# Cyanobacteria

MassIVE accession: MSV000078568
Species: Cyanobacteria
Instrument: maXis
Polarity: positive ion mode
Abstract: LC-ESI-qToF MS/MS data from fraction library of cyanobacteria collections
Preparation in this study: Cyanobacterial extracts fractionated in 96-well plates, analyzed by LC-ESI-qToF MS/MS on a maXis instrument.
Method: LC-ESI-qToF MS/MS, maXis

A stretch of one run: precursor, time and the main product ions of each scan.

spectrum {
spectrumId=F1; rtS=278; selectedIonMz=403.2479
  160.049	13
  161.070	10
  172.083	9
  182.121	9
  247.027	10
  256.992	11
  303.135	10
  323.896	11
  357.169	13
  364.692	9
  366.150	10
  371.673	10
  401.234	21
  403.244	100
}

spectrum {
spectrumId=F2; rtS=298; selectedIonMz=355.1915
  189.120	11
  190.131	11
  219.180	8
  301.210	9
  309.146	8
  318.217	8
  319.230	17
  320.228	9
  336.221	9
  336.265	7
  337.173	7
  338.176	7
  343.423	6
  355.187	100
}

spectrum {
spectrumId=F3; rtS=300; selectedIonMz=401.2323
  147.073	7
  159.048	7
  175.149	7
  218.088	9
  245.085	9
  288.940	7
  291.201	7
  300.164	7
  313.137	8
  342.914	8
  367.148	7
  399.212	33
  399.315	9
  401.227	100
}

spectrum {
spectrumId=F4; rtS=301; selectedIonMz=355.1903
  146.900	7
  204.001	6
  205.059	6
  220.932	8
  257.078	6
  268.148	9
  271.081	6
  288.921	6
  319.229	7
  335.185	9
  336.226	6
  337.178	15
  353.169	11
  355.189	100
}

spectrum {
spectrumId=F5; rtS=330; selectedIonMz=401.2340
  167.066	10
  179.071	7
  207.102	7
  225.125	10
  239.059	7
  245.112	9
  313.172	7
  332.215	7
  355.185	15
  356.189	11
  357.029	8
  383.224	7
  399.214	19
  401.230	100
}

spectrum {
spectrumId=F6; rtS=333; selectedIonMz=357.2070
  149.056	16
  150.064	9
  189.088	16
  190.098	9
  216.112	20
  229.120	70
  230.123	19
  233.120	11
  270.159	100
  271.164	25
  339.162	12
  340.198	10
  355.155	11
  357.202	47
}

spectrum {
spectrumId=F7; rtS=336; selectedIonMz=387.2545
  151.041	5
  177.093	5
  185.047	6
  219.272	5
  231.119	5
  246.058	5
  258.087	6
  285.150	7
  329.142	7
  349.166	6
  370.339	6
  385.166	6
  385.230	11
  387.250	100
}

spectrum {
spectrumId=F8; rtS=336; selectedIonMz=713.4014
  169.089	9
  217.166	10
  240.187	10
  251.107	22
  291.134	18
  334.235	9
  357.207	12
  361.180	12
  373.179	13
  379.184	100
  380.191	27
  389.223	9
  401.221	16
  512.815	11
}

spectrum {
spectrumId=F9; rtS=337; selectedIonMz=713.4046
  171.038	5
  211.069	7
  238.095	4
  251.101	21
  252.106	6
  291.133	7
  292.138	9
  309.139	5
  321.146	8
  333.145	8
  361.175	7
  373.169	5
  379.185	100
  380.189	14
}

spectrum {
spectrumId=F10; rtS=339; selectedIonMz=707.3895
  207.069	16
  219.067	20
  247.100	21
  285.115	58
  303.127	100
  304.128	21
  307.121	26
  313.112	19
  315.124	45
  319.115	20
  320.123	16
  355.158	83
  373.170	81
  374.174	25
}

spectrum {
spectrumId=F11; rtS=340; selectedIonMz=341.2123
  117.064	2
  179.085	2
  183.084	2
  199.115	4
  201.125	3
  209.132	2
  300.147	2
  301.218	2
  322.868	3
  323.199	13
  324.203	5
  337.880	2
  339.193	65
  341.207	100
}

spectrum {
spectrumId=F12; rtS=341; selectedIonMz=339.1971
  105.073	1
  117.065	1
  131.085	1
  141.065	1
  229.119	1
  286.159	1
  299.131	1
  314.105	1
  323.198	10
  324.205	1
  336.710	1
  337.110	1
  337.252	1
  339.194	100
}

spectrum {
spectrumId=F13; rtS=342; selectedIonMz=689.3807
  229.120	3
  230.126	2
  233.117	2
  310.154	3
  311.162	39
  312.166	8
  339.194	13
  340.200	5
  355.159	7
  357.204	100
  358.208	22
  359.212	4
  373.168	4
  689.371	2
}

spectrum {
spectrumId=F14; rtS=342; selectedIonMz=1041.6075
  315.126	74
  316.131	20
  331.118	9
  333.139	15
  355.158	100
  356.163	27
  357.169	10
  371.154	10
  373.168	75
  374.171	14
  379.183	11
  391.177	9
  631.331	15
  689.371	17
}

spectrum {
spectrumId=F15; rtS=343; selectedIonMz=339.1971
  137.061	1
  157.098	1
  169.102	1
  172.119	1
  173.100	1
  173.135	1
  229.117	1
  273.205	1
  277.178	1
  301.215	2
  323.198	10
  324.201	1
  337.254	2
  339.194	100
}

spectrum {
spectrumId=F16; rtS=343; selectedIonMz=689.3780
  229.119	3
  230.126	4
  299.162	6
  311.161	42
  312.164	10
  315.128	3
  328.160	3
  339.193	13
  340.201	3
  355.158	4
  357.204	100
  358.206	17
  373.170	4
  374.173	3
}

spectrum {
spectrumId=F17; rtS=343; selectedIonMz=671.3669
  230.128	6
  311.160	15
  323.195	7
  336.251	16
  337.242	7
  339.192	62
  340.197	20
  341.208	100
  342.215	22
  355.158	15
  357.203	37
  358.210	7
  363.214	12
  375.177	7
}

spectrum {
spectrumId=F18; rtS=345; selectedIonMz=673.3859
  230.129	8
  311.158	17
  312.154	7
  323.199	10
  336.249	22
  337.252	13
  339.190	31
  340.200	12
  341.209	100
  342.212	20
  357.201	44
  358.205	13
  363.213	40
  364.219	15
}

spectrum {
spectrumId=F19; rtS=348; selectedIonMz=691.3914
  189.090	7
  229.118	5
  230.127	9
  231.133	4
  247.135	4
  259.129	4
  271.132	20
  311.158	4
  339.192	15
  340.198	4
  357.203	100
  358.207	29
  363.212	6
  373.167	7
}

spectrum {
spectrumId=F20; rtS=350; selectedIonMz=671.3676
  206.114	27
  271.129	24
  333.201	19
  336.250	46
  339.194	100
  340.198	21
  341.207	27
  342.209	17
  355.157	25
  357.203	56
  358.205	39
  363.212	58
  373.172	21
  671.359	21
}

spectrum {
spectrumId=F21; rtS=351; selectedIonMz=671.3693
  206.115	38
  271.129	34
  272.136	18
  333.203	16
  336.253	55
  337.258	24
  339.192	89
  340.195	28
  341.209	100
  355.155	33
  357.203	75
  358.203	19
  363.212	38
  373.171	31
}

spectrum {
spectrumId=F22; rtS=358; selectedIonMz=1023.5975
  235.063	15
  253.079	32
  339.159	30
  355.158	100
  356.159	20
  357.168	29
  371.156	28
  373.168	87
  374.176	21
  551.267	18
  671.360	34
  672.368	17
  689.371	51
  690.376	30
}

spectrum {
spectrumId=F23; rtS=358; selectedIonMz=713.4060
  172.048	5
  201.050	5
  241.081	9
  242.082	4
  253.081	8
  299.097	3
  361.177	42
  362.177	19
  363.190	4
  363.204	4
  379.185	100
  380.189	22
  381.194	7
  711.377	3
}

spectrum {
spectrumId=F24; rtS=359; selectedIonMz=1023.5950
  213.039	13
  337.152	18
  339.168	14
  355.159	100
  356.161	31
  361.176	16
  373.169	77
  374.174	22
  391.178	18
  512.239	18
  551.270	16
  671.366	16
  689.377	44
  690.379	21
}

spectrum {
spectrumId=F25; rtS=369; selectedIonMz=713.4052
  161.019	12
  173.017	37
  213.047	11
  214.049	7
  241.099	5
  361.172	36
  362.180	11
  363.656	4
  378.171	4
  379.186	100
  380.190	36
  381.196	6
  383.211	7
  388.106	4
}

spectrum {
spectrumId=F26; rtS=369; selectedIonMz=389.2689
  94.067	23
  110.977	27
  123.110	23
  154.976	25
  219.097	20
  223.150	22
  249.134	21
  257.107	20
  299.211	26
  303.145	20
  314.903	20
  323.162	22
  387.195	20
  387.249	100
}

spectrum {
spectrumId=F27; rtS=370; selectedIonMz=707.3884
  155.001	26
  166.999	19
  173.011	60
  183.033	17
  253.079	16
  283.044	19
  331.191	15
  338.155	18
  355.155	100
  356.158	51
  357.201	19
  373.170	83
  374.170	22
  389.157	23
}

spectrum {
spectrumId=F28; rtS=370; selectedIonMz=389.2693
  129.039	9
  135.014	10
  162.092	9
  165.001	9
  167.970	9
  173.130	8
  219.100	12
  243.120	8
  261.089	10
  289.140	8
  373.172	9
  387.170	15
  387.251	47
  389.264	100
}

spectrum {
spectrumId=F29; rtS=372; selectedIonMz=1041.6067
  155.004	14
  167.005	9
  173.011	11
  195.034	12
  211.022	9
  217.052	10
  293.104	12
  355.158	77
  356.161	17
  371.156	10
  373.169	100
  374.169	32
  689.357	11
  707.385	17
}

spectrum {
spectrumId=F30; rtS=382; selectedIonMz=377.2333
  121.002	10
  167.071	10
  183.113	12
  208.040	11
  213.152	9
  218.165	11
  245.132	10
  287.100	13
  288.153	10
  304.206	10
  319.149	14
  359.213	10
  375.260	10
  377.230	100
}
